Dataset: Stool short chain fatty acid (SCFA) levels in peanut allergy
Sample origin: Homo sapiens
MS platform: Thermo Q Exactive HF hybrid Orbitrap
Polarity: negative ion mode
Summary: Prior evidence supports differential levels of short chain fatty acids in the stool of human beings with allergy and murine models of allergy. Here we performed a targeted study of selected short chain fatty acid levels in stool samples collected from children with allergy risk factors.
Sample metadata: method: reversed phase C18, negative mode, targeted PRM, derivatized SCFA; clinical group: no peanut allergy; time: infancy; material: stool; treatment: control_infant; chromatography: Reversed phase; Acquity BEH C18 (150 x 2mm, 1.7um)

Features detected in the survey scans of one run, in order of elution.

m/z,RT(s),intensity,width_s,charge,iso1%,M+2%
345.8649,612,5.3e3,16,-,-,-
340.2039,612,4.8e3,14,-,-,-
202.9608,612,4.6e3,18,-,-,-
162.8385,612,5.6e3,46,-,-,-
269.0534,613,7.2e3,3,-,-,-
171.9313,613,4.6e3,3,-,-,-
327.1642,614,7.0e3,25,-,-,-
162.8928,614,5.2e3,32,-,-,-
165.0187,614,5.1e3,6,-,-,-
191.9296,614,4.7e3,8,-,-,-
174.9143,614,1.9e4,7,-,-,-
205.0869,614,1.3e4,6,-,-,-
235.8615,614,1.3e4,7,-,-,-
180.9293,614,9.6e3,9,-,-,-
237.9078,614,4.7e3,2,-,-,-
219.8626,614,4.9e3,5,-,-,-
325.1486,615,5.5e3,20,-,-,-
288.9151,615,5.1e3,8,-,-,-
401.8832,615,4.7e3,32,-,-,-
161.0350,615,1.8e4,3,-,-,-
309.8706,615,5.3e3,6,-,-,-
354.8961,615,5.1e3,2,-,-,-
391.8976,615,4.9e3,13,-,-,-
339.9121,615,7.5e3,5,-,-,-
338.1922,615,6.0e3,3,-,-,-
232.9982,616,5.9e3,21,-,-,-
274.9608,616,5.3e3,52,-,-,-
421.8430,616,4.7e3,5,-,-,-
174.9971,616,2.0e4,3,-,-,-
235.9912,616,1.3e4,3,-,-,-
217.9629,616,1.3e4,3,-,-,-
181.0163,616,9.8e3,3,-,-,-
196.9466,616,8.2e3,24,-,-,-
207.9759,616,5.5e3,19,-,-,-
243.0113,616,5.2e3,9,-,-,-
219.0198,616,4.8e3,1,-,-,-
228.9637,616,6.3e3,31,-,-,-
326.8550,616,5.1e3,41,-,-,-
272.9447,617,5.6e3,43,-,-,-
167.0537,617,4.7e3,4,-,-,-
264.1187,617,5.9e3,3,-,-,-
315.0743,617,5.1e3,2,-,-,-
363.8895,617,5.0e3,10,-,-,-
150.9338,617,4.7e3,4,-,-,-
381.0888,617,1.1e4,3,-,-,-
210.9298,618,5.1e3,7,-,-,-
277.9069,618,4.9e3,13,-,-,-
183.9128,618,5.5e3,17,-,-,-
156.8947,618,5.2e3,6,-,-,-
222.8859,618,5.1e3,19,-,-,-
287.9132,618,4.7e3,41,-,-,-
212.0199,619,5.3e3,54,-,-,-
364.8786,619,4.6e3,4,-,-,-
211.0974,619,4.9e3,16,-,-,-
189.0529,619,4.8e3,3,-,-,-
241.1448,620,6.7e3,8,-,-,-
174.9969,620,1.9e4,5,-,-,-
235.9909,620,1.3e4,5,-,-,-
181.0161,620,9.5e3,5,-,-,-
207.9845,620,4.6e3,13,-,-,-
249.9051,621,4.6e3,33,-,-,-
329.2341,621,9.0e3,3,-,-,-
327.2183,622,1.2e4,3,-,-,-
420.1688,622,6.2e3,2,-,-,-
388.8745,622,5.2e3,11,-,-,-
215.0513,622,2.6e4,6,1,14,-
339.9124,622,8.1e3,4,-,-,-
269.9066,622,5.7e3,65,-,-,-
324.9432,622,4.8e3,19,-,-,-
174.9143,622,1.8e4,3,-,-,-
299.1494,622,4.7e3,3,-,-,-
235.8617,622,1.3e4,4,-,-,-
261.1892,622,6.6e3,4,-,-,-
460.8577,622,5.3e3,6,-,-,-
173.1179,623,2.0e4,5,-,-,-
336.8565,623,4.6e3,4,-,-,-
250.0472,623,1.9e4,3,-,-,-
379.0805,623,1.7e4,3,-,-,-
442.0762,623,8.4e3,2,-,-,-
217.1445,623,8.3e3,10,-,-,-
199.1337,624,9.1e3,8,-,-,-
285.2076,624,5.4e3,4,-,-,-
339.9116,624,1.0e4,2,-,-,-
199.9361,624,5.8e3,46,-,-,-
279.6147,624,5.7e3,2,-,-,-
198.9222,624,5.1e3,6,-,-,-
227.9668,624,4.6e3,11,-,-,-
174.9968,625,1.8e4,4,-,-,-
235.9906,625,1.2e4,4,-,-,-
181.0160,625,9.0e3,4,-,-,-
228.9603,625,6.5e3,18,-,-,-
415.8674,625,5.5e3,16,-,-,-
278.9715,625,5.0e3,47,-,-,-
493.2252,625,1.0e4,3,-,-,-
234.1583,625,6.0e3,57,-,-,-
366.9314,625,5.4e3,34,-,-,-
324.9430,625,5.1e3,6,-,-,-
456.8797,626,4.6e3,7,-,-,-
174.9140,626,2.0e4,5,-,-,-
327.2183,626,1.5e4,4,-,-,-
